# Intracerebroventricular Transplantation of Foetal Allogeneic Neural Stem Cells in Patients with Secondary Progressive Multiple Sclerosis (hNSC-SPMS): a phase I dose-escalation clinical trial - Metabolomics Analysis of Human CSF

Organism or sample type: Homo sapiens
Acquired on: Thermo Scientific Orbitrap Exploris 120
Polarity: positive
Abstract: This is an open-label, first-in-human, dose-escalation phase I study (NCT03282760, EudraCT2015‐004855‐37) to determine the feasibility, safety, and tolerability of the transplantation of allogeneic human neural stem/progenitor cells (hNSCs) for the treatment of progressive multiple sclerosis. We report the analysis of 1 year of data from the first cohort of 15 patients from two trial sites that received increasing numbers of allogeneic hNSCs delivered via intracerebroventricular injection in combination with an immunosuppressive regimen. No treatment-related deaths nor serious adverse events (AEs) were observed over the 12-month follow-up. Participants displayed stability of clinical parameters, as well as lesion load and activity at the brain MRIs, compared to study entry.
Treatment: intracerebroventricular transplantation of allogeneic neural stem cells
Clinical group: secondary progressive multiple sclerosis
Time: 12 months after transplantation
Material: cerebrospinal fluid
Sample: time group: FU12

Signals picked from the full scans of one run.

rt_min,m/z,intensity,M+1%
0.92,331.284,1.5e6,-
0.92,242.982,9.6e5,7
0.92,165.055,1.1e6,9
0.93,371.101,1.8e6,-
0.94,172.977,8.4e5,5
0.99,86.097,9.3e5,-
1.00,132.102,6.7e6,7
1.08,99.513,1.7e6,-
1.11,111.020,1.1e6,-
1.15,403.233,5.4e6,22
1.18,99.513,1.7e6,-
1.25,77.999,1.0e6,-
1.34,87.004,1.5e6,-
1.36,90.009,8.5e5,-
1.43,90.526,8.3e5,-
1.43,99.513,1.8e6,-
1.44,141.959,3.8e6,-
1.44,166.086,3.9e6,10
1.47,99.512,2.0e6,-
1.48,100.510,8.8e5,-
1.52,159.969,1.5e6,-
1.56,77.999,1.0e6,-
1.61,182.985,3.5e6,-
1.61,99.513,1.9e6,-
1.71,158.961,1.9e6,3
1.74,384.115,2.0e6,14
1.77,121.966,2.4e6,2
1.77,144.982,2.9e7,5
1.77,185.128,3.0e6,10
1.78,99.512,1.6e6,-
1.78,207.110,1.6e6,9
1.78,97.515,1.6e6,-
1.78,205.097,1.4e7,12
1.78,188.071,1.1e7,11
1.79,181.072,7.7e6,8
1.79,432.047,1.1e6,-
1.79,113.964,4.8e6,2
1.79,131.974,1.1e6,-
1.80,154.990,2.9e6,5
1.80,95.061,2.3e6,4
1.80,425.215,1.2e6,25
1.80,112.018,8.3e5,-
1.80,89.507,1.4e7,-
1.80,332.141,5.9e6,-
1.80,247.144,4.4e6,13
1.80,776.837,2.1e6,89
1.80,269.126,1.6e6,15
1.81,98.512,2.7e7,-
1.81,110.020,1.4e7,-
1.81,111.020,1.9e6,-
1.81,99.014,1.9e6,-
1.81,110.522,1.2e6,-
1.81,109.023,8.9e5,-
1.82,835.863,1.1e6,-
1.83,256.015,6.0e6,-
1.83,258.012,3.8e6,-
1.83,721.290,1.6e6,-
1.83,757.353,1.5e6,32
1.83,721.194,1.5e6,-
1.83,797.162,1.5e6,-
1.83,688.549,1.4e6,-
1.83,797.108,1.3e6,-
1.83,757.203,1.3e6,-
1.83,757.153,1.3e6,-
1.83,794.221,1.2e6,-
1.83,721.432,1.2e6,36
1.83,934.200,1.1e6,-
1.83,658.612,1.1e6,-
1.83,882.467,1.1e6,-
1.83,797.214,1.0e6,-
1.83,658.787,1.0e6,-
1.83,841.336,1.0e6,-
1.83,835.917,9.9e5,-
1.83,722.111,9.6e5,-
1.83,688.685,9.6e5,-
1.83,797.267,9.5e5,-
1.83,757.454,9.2e5,-
1.83,658.525,9.1e5,-
1.83,757.103,9.0e5,-
1.83,721.480,8.3e5,-
1.83,658.569,8.3e5,-
1.83,890.593,8.3e5,-
1.83,721.242,1.4e6,-
1.83,757.253,1.4e6,-
1.83,757.403,1.1e6,-
1.83,797.056,1.1e6,-
1.83,797.003,8.7e5,-
1.84,796.949,8.4e5,-
1.84,688.640,1.2e6,-
1.84,658.743,9.2e5,-
1.85,156.102,3.1e6,-
1.86,111.020,3.0e6,-
1.86,97.515,2.1e6,-
1.86,99.512,1.2e6,-
1.86,98.512,3.5e7,-
1.86,113.964,7.6e6,-
1.87,88.509,9.4e5,-
1.87,425.215,1.8e6,-
1.87,211.144,1.4e6,-
1.87,90.008,9.9e5,-
